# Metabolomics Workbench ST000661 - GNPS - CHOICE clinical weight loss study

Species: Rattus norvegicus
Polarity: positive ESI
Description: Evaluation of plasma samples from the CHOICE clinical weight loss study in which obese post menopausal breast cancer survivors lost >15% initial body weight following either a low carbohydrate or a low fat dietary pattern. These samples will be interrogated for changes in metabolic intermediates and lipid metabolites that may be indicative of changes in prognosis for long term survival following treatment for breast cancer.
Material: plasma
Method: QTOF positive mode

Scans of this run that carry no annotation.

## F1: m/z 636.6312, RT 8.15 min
# abundant (> 33 %)
264.269 / 618.615
# less abundant (8–33 %)
184.074 / 252.269 / 636.637

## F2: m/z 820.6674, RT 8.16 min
# abundant (> 33 %)
184.074 / 815.703 / 820.671
# less abundant (8–33 %)
125.000 / 761.638 / 762.608
# low abundance (≤ 8 %)
166.063 / 184.860 / 185.076 / 186.080 / 187.081 / 264.265 / 354.282 / 614.624 / 637.660 / 797.677 / 797.709 / 818.108

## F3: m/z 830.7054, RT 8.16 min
# abundant (> 33 %)
650.645 / 668.656 / 830.710
# less abundant (8–33 %)
184.074
# low abundance (≤ 8 %)
198.087 / 282.278 / 300.294 / 632.627 / 812.694 / 822.709 / 823.708

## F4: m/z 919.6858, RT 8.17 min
# abundant (> 33 %)
654.617 / 778.606 / 837.683 / 919.690

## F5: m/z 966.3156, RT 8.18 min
# abundant (> 33 %)
429.089 / 966.322
# less abundant (8–33 %)
355.078 / 371.102 / 445.119
# low abundance (≤ 8 %)
281.054 / 519.152 / 936.176

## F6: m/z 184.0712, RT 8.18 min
# abundant (> 33 %)
184.075
# less abundant (8–33 %)
60.083 / 71.078 / 86.098 / 98.985 / 98.996 / 101.010 / 125.000 / 143.058
# low abundance (≤ 8 %)
58.067 / 71.085 / 82.997 / 83.006 / 165.961

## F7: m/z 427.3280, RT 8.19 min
# abundant (> 33 %)
418.326 / 427.328
# less abundant (8–33 %)
162.945 / 185.123 / 264.272
# low abundance (≤ 8 %)
184.070 / 184.101 / 222.018 / 232.982 / 264.301 / 295.199 / 324.943

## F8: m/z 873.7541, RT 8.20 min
# abundant (> 33 %)
815.701
# less abundant (8–33 %)
184.074 / 873.753

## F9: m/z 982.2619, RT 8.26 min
# abundant (> 33 %)
982.259
# less abundant (8–33 %)
355.070 / 371.102 / 429.089 / 445.121
# low abundance (≤ 8 %)
223.064 / 267.000 / 281.052 / 297.083 / 299.062 / 341.019 / 415.039 / 503.111 / 519.140 / 595.142

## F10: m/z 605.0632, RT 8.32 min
# abundant (> 33 %)
217.019 / 411.048
# less abundant (8–33 %)
587.053 / 605.067
# low abundance (≤ 8 %)
308.933 / 409.771

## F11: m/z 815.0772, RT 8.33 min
# abundant (> 33 %)
427.014 / 603.031 / 621.041 / 796.693 / 797.056
# less abundant (8–33 %)
184.074 / 264.272 / 265.272 / 355.070 / 634.642 / 815.070
# low abundance (≤ 8 %)
266.278 / 281.060 / 324.912 / 341.013 / 369.389 / 445.025 / 503.107 / 615.637 / 616.633 / 632.628 / 633.636 / 652.651 / 794.696

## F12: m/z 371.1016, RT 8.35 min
# abundant (> 33 %)
116.968 / 195.036 / 267.000 / 355.071 / 371.103
# less abundant (8–33 %)
73.051 / 268.949 / 281.051 / 310.997 / 329.008
# low abundance (≤ 8 %)
118.986 / 134.980 / 149.045 / 159.019 / 161.033 / 184.854 / 222.940 / 232.991 / 248.983 / 250.967 / 265.016 / 268.978 / 285.006 / 286.965 / 295.002 / 353.046

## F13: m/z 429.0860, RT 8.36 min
# abundant (> 33 %)
195.035 / 235.067 / 341.021 / 371.054 / 429.088
# less abundant (8–33 %)
147.068 / 156.996 / 165.095 / 193.020 / 207.029 / 248.970 / 311.004 / 324.993
# low abundance (≤ 8 %)
73.050 / 116.968 / 175.012

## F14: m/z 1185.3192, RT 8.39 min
# abundant (> 33 %)
429.086 / 1185.309
# less abundant (8–33 %)
281.051 / 341.010 / 355.069 / 503.113 / 1169.282
# low abundance (≤ 8 %)
207.036 / 221.084 / 295.115 / 369.127 / 577.129 / 651.151 / 797.053 / 832.555 / 844.300 / 851.708

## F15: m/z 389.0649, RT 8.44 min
# abundant (> 33 %)
116.969 / 195.036
# less abundant (8–33 %)
371.056
# low abundance (≤ 8 %)
134.978 / 152.989 / 389.067

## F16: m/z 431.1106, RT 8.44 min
# abundant (> 33 %)
195.036 / 237.083
# less abundant (8–33 %)
116.969
# low abundance (≤ 8 %)
134.980 / 431.109

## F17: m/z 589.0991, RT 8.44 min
# abundant (> 33 %)
201.044 / 395.072
# less abundant (8–33 %)
589.100
# low abundance (≤ 8 %)
219.055

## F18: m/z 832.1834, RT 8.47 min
# abundant (> 33 %)
832.189
# less abundant (8–33 %)
594.169 / 638.154
# low abundance (≤ 8 %)
184.071 / 184.088 / 185.076 / 521.142 / 594.204 / 619.007 / 638.183 / 656.176 / 814.043

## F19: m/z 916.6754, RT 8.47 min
# abundant (> 33 %)
916.684
# less abundant (8–33 %)
733.620 / 857.593
# low abundance (≤ 8 %)
86.099 / 184.073 / 184.086 / 821.466 / 857.638 / 913.788

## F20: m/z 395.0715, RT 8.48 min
# abundant (> 33 %)
201.043 / 395.077
# less abundant (8–33 %)
98.939 / 140.986 / 219.050
# low abundance (≤ 8 %)
148.885 / 158.995 / 195.035 / 232.980 / 233.991 / 293.006

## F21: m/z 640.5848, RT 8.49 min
# abundant (> 33 %)
605.548 / 640.585
# less abundant (8–33 %)
339.276 / 339.290 / 341.306 / 605.582
# low abundance (≤ 8 %)
151.152 / 195.047 / 622.231

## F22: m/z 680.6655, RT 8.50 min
# abundant (> 33 %)
663.462 / 680.664
# less abundant (8–33 %)
383.323 / 407.314 / 604.601
# low abundance (≤ 8 %)
59.062 / 59.066 / 59.074 / 60.063 / 369.358 / 379.274 / 409.307 / 575.491 / 575.512 / 662.642

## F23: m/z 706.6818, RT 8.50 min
# abundant (> 33 %)
706.682
# less abundant (8–33 %)
59.064
# low abundance (≤ 8 %)
59.073 / 369.350 / 370.357 / 370.378 / 409.335 / 629.534 / 630.620 / 647.546

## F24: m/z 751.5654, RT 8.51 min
# abundant (> 33 %)
751.566
# less abundant (8–33 %)
383.222
# low abundance (≤ 8 %)
282.283 / 283.292 / 369.349 / 370.352 / 749.156 / 749.226

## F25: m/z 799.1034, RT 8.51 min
# abundant (> 33 %)
217.018 / 411.047 / 605.080
# less abundant (8–33 %)
587.061 / 799.112
# low abundance (≤ 8 %)
393.037 / 409.748 / 781.084

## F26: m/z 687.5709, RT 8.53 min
# abundant (> 33 %)
369.352 / 687.570
# less abundant (8–33 %)
319.226
# low abundance (≤ 8 %)
135.117 / 147.117 / 161.133 / 175.149 / 189.168 / 195.036 / 215.180 / 219.210 / 229.192 / 233.224 / 243.209 / 287.271 / 301.212 / 399.303 / 517.481 / 557.515 / 669.554

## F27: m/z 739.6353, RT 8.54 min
# abundant (> 33 %)
739.631
# less abundant (8–33 %)
59.066
# low abundance (≤ 8 %)
335.215 / 359.217 / 369.356 / 370.353

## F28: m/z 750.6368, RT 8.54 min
# abundant (> 33 %)
750.639
# less abundant (8–33 %)
369.347
# low abundance (≤ 8 %)
149.135 / 282.283

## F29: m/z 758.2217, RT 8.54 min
# abundant (> 33 %)
758.223
# less abundant (8–33 %)
281.051 / 341.019 / 429.090 / 503.107
# low abundance (≤ 8 %)
147.065 / 207.033 / 221.085 / 267.000 / 295.104 / 299.061 / 326.969 / 355.071 / 369.120 / 400.987 / 415.038 / 475.007 / 741.198 / 755.798

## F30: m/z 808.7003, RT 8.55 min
# abundant (> 33 %)
808.703
# less abundant (8–33 %)
264.268
# low abundance (≤ 8 %)
184.074 / 252.270 / 278.292 / 282.279 / 292.303 / 382.425 / 389.306 / 517.429 / 616.640 / 625.520 / 628.638 / 630.656 / 646.643 / 667.601 / 721.481 / 749.511 / 790.436 / 806.024 / 806.080 / 806.148

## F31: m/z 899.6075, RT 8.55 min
# abundant (> 33 %)
195.037 / 848.700 / 899.609
# less abundant (8–33 %)
881.605
# low abundance (≤ 8 %)
116.969 / 881.561

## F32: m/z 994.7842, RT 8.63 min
# abundant (> 33 %)
994.788
# low abundance (≤ 8 %)
59.066 / 792.634 / 899.753 / 909.716 / 934.612

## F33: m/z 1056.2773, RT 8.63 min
# abundant (> 33 %)
1056.278
# less abundant (8–33 %)
355.070 / 371.101 / 445.120
# low abundance (≤ 8 %)
223.064 / 267.000 / 281.051 / 297.080 / 341.018 / 415.034 / 429.089 / 503.109 / 519.137

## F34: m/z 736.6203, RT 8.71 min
# abundant (> 33 %)
736.620
# less abundant (8–33 %)
383.370 / 431.282 / 701.583
# low abundance (≤ 8 %)
149.141 / 161.132 / 179.004 / 180.978 / 217.146 / 243.215 / 299.278 / 319.222 / 337.279 / 369.350 / 418.334 / 420.339 / 431.301 / 683.572 / 683.604 / 690.640 / 690.670 / 701.550 / 719.495 / 719.577

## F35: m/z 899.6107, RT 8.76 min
# abundant (> 33 %)
195.036 / 899.616
# less abundant (8–33 %)
116.970
# low abundance (≤ 8 %)
597.484 / 705.654 / 839.346

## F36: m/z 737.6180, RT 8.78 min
# abundant (> 33 %)
737.618
# less abundant (8–33 %)
59.064 / 579.533 / 702.575
# low abundance (≤ 8 %)
179.000 / 180.004 / 194.989 / 243.209 / 343.255 / 355.182 / 355.193 / 369.350 / 370.359 / 383.374 / 384.371 / 432.283 / 432.310 / 684.570 / 720.602 / 725.526

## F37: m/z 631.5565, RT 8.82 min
# abundant (> 33 %)
631.565
# less abundant (8–33 %)
369.355
# low abundance (≤ 8 %)
95.088 / 119.084 / 147.115 / 189.158 / 243.209 / 263.209 / 293.206 / 313.271 / 629.541

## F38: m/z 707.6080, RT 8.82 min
# abundant (> 33 %)
707.598
# less abundant (8–33 %)
59.066 / 581.351
# low abundance (≤ 8 %)
165.091 / 672.594

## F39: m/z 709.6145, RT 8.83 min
# abundant (> 33 %)
427.357 / 709.611
# less abundant (8–33 %)
165.091 / 445.370 / 492.418
# low abundance (≤ 8 %)
59.064 / 59.076 / 111.120 / 151.079 / 175.075 / 177.093 / 189.084 / 191.109 / 203.107 / 231.136 / 245.151 / 317.256 / 325.232 / 341.227 / 343.218 / 429.370 / 491.423 / 520.455 / 632.625 / 633.617

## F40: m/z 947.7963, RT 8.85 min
# abundant (> 33 %)
947.803
# less abundant (8–33 %)
503.372
# low abundance (≤ 8 %)
59.065 / 746.617 / 753.574 / 755.553 / 865.730 / 887.561 / 887.723 / 929.733 / 944.689

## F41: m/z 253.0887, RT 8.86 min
# abundant (> 33 %)
59.064 / 116.969 / 195.036
# less abundant (8–33 %)
253.090
# low abundance (≤ 8 %)
88.938 / 114.953 / 134.979 / 152.989

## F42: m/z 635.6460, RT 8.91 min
# abundant (> 33 %)
635.646
# less abundant (8–33 %)
264.268 / 265.273 / 266.276
# low abundance (≤ 8 %)
135.113 / 195.040 / 248.246 / 252.270 / 253.271 / 254.280 / 267.277 / 282.284 / 283.285 / 284.283 / 285.287 / 367.317 / 383.313 / 605.659 / 617.583 / 617.624 / 617.644 / 617.670 / 633.633

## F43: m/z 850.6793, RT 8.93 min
# abundant (> 33 %)
656.652 / 850.686
# less abundant (8–33 %)
577.524
# low abundance (≤ 8 %)
184.073 / 295.069 / 551.513 / 725.343 / 815.669

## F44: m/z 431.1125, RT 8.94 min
# abundant (> 33 %)
195.036 / 237.083
# less abundant (8–33 %)
116.968
# low abundance (≤ 8 %)
134.978 / 431.106

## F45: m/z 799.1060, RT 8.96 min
# abundant (> 33 %)
217.018 / 411.047
# less abundant (8–33 %)
587.055 / 605.076 / 799.107
# low abundance (≤ 8 %)
393.038 / 781.084

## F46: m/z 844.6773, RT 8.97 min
# abundant (> 33 %)
195.035 / 844.681
# less abundant (8–33 %)
184.073 / 281.052 / 355.072 / 415.040 / 786.607 / 826.597
# low abundance (≤ 8 %)
116.964 / 116.971 / 147.064 / 196.037 / 207.033 / 221.086 / 267.000 / 281.071 / 295.106 / 326.965 / 341.021 / 355.038 / 355.095 / 429.066 / 429.098 / 430.095 / 614.630 / 724.352

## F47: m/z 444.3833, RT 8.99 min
# abundant (> 33 %)
444.383
# less abundant (8–33 %)
185.121 / 427.373
# low abundance (≤ 8 %)
138.068 / 152.133 / 166.082 / 178.100 / 195.031 / 203.107 / 238.997 / 297.239 / 324.227 / 384.150

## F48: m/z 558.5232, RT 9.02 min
# abundant (> 33 %)
558.523
# less abundant (8–33 %)
130.160 / 165.093
# low abundance (≤ 8 %)
195.039

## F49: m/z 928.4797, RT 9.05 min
# abundant (> 33 %)
928.485
# less abundant (8–33 %)
195.037 / 870.435 / 901.459 / 901.490
# low abundance (≤ 8 %)
59.063 / 59.071 / 577.515 / 728.595

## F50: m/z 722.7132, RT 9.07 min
# abundant (> 33 %)
722.714
# less abundant (8–33 %)
59.063
# low abundance (≤ 8 %)
184.074 / 263.234 / 369.352 / 370.351 / 423.400 / 425.367 / 451.216 / 452.219 / 547.473 / 575.511 / 646.649 / 686.651 / 687.616 / 687.669 / 704.691 / 705.500 / 720.430

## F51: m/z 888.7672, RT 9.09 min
# abundant (> 33 %)
853.732 / 888.760
# less abundant (8–33 %)
575.504 / 597.493
# low abundance (≤ 8 %)
243.212 / 261.221 / 573.487 / 577.516 / 589.477 / 590.492 / 603.519 / 615.491 / 835.717 / 870.734 / 871.737
